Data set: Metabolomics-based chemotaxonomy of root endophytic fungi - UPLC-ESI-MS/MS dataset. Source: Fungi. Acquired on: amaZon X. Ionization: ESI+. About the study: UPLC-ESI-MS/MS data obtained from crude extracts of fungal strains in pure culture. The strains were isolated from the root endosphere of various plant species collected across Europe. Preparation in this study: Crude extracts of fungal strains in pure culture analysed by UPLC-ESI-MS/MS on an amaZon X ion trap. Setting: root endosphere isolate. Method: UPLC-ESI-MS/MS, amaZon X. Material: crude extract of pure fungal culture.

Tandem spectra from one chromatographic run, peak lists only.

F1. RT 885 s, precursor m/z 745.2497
very strong, > 60 %: 663.336
strong, 25–60 %: 664.378
medium, 5–25 %: 607.359,665.416
weak, ≤ 5 %: 551.137,608.231,663.846

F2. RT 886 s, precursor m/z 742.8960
very strong, > 60 %: 663.361
medium, 5–25 %: 607.257,608.344,664.357

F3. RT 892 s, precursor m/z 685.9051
very strong, > 60 %: 300.125,349.991,428.173,603.367
strong, 25–60 %: 282.022,445.959,515.179,535.210,602.573,668.366

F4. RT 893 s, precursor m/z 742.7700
very strong, > 60 %: 663.375
strong, 25–60 %: 664.321
medium, 5–25 %: 607.327,608.195,608.449
weak, ≤ 5 %: 665.369

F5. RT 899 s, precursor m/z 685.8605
very strong, > 60 %: 240.897,304.992,430.053,605.241
strong, 25–60 %: 428.239,485.053,487.178,515.178,603.272,640.365

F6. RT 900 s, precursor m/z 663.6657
very strong, > 60 %: 551.274,607.234
medium, 5–25 %: 489.272,495.107,495.957,552.080,553.190,608.218,608.397,646.303

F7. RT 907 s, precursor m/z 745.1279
very strong, > 60 %: 664.298
strong, 25–60 %: 665.250
medium, 5–25 %: 341.960,358.960,427.022,661.105,662.265,663.373,666.303,742.335

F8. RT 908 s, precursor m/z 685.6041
very strong, > 60 %: 428.093,487.055,583.460,603.252,669.522
strong, 25–60 %: 279.053,501.089,503.335,615.241,649.460

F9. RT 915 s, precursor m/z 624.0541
very strong, > 60 %: 317.835,404.928,480.991
strong, 25–60 %: 364.959,367.120,381.084,386.054,578.397,579.271,605.303

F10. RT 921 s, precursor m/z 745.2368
very strong, > 60 %: 463.147,664.309
strong, 25–60 %: 433.110,481.178,487.227,635.303,697.318,743.440
medium, 5–25 %: 665.244,725.529

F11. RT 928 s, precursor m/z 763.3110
very strong, > 60 %: 682.370
strong, 25–60 %: 529.233,530.183,548.261,681.335
medium, 5–25 %: 414.177,547.156,549.243,681.880,683.370

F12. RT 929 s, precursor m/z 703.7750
very strong, > 60 %: 569.235,621.367
strong, 25–60 %: 389.178,486.273,569.531,622.303,623.272,656.148,665.524,685.366

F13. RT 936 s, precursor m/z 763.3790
very strong, > 60 %: 548.871,621.352
strong, 25–60 %: 505.055,506.178,534.398,548.178,661.178,673.522,682.462,727.553

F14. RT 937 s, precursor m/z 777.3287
very strong, > 60 %: 359.804,363.025,419.049,556.491,696.366
strong, 25–60 %: 493.931,622.459,640.803,676.303,719.324

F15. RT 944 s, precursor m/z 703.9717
very strong, > 60 %: 418.945,569.264
medium, 5–25 %: 262.974,435.117,570.275
weak, ≤ 5 %: 285.001,376.959,419.894,571.369,621.409

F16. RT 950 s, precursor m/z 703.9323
very strong, > 60 %: 569.279
strong, 25–60 %: 418.987,570.177
medium, 5–25 %: 262.905,419.914,531.204,573.365,621.116,685.214,685.865

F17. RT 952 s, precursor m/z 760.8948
very strong, > 60 %: 681.364
strong, 25–60 %: 682.375
medium, 5–25 %: 682.044,683.243
weak, ≤ 5 %: 545.397,561.197,617.273,680.721,683.425,744.116

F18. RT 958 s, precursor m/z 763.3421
very strong, > 60 %: 682.333
strong, 25–60 %: 482.165,681.418
medium, 5–25 %: 480.163,565.460,621.210,644.491,664.266,683.233,717.466

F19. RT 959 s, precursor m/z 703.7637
very strong, > 60 %: 569.260,660.316
strong, 25–60 %: 299.928,351.053,395.084,461.991,505.337,525.336,571.178,621.321

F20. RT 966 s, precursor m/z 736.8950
very strong, > 60 %: 456.187
strong, 25–60 %: 457.226,474.203,480.204,538.397,556.394
medium, 5–25 %: 475.252,481.160,498.193,499.233

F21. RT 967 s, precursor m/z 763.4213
very strong, > 60 %: 482.190
strong, 25–60 %: 480.082,483.262,498.276,675.318
medium, 5–25 %: 236.002,481.240,500.323,676.584,682.421

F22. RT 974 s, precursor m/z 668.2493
very strong, > 60 %: 586.369,587.301
medium, 5–25 %: 588.320
weak, ≤ 5 %: 530.093,586.869,588.842,635.397

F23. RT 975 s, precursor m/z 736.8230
very strong, > 60 %: 456.193
strong, 25–60 %: 457.154,474.221,480.161
medium, 5–25 %: 236.004,258.897,481.121,538.320,556.419,735.084

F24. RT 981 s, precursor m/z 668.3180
very strong, > 60 %: 587.349,588.327
strong, 25–60 %: 256.960,330.942,347.240,412.178,426.962,435.047,473.241,650.303

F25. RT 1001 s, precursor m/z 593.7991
very strong, > 60 %: 423.272,576.272
strong, 25–60 %: 216.803,315.053,371.053
medium, 5–25 %: 194.928,243.082,296.991,397.074,529.360

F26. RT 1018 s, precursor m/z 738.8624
very strong, > 60 %: 558.418
medium, 5–25 %: 259.128,276.096,396.101,559.372,559.555,560.416,576.241,576.447,577.415

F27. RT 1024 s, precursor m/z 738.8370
very strong, > 60 %: 558.385
strong, 25–60 %: 259.125,276.120,559.406,576.439
medium, 5–25 %: 277.210,294.223,560.475,577.475,616.346

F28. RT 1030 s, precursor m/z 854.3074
very strong, > 60 %: 597.448
strong, 25–60 %: 598.393,806.463
medium, 5–25 %: 549.428,557.378,569.252,599.289,599.488,625.491,835.686

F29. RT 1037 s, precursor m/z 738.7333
very strong, > 60 %: 558.361
strong, 25–60 %: 559.391,576.432
medium, 5–25 %: 259.056,276.048,277.063,322.085,560.429,577.490,599.506

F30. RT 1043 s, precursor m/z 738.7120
very strong, > 60 %: 558.473
strong, 25–60 %: 259.133,560.404,576.430
medium, 5–25 %: 261.116,262.959,276.242,396.173,559.464,599.428
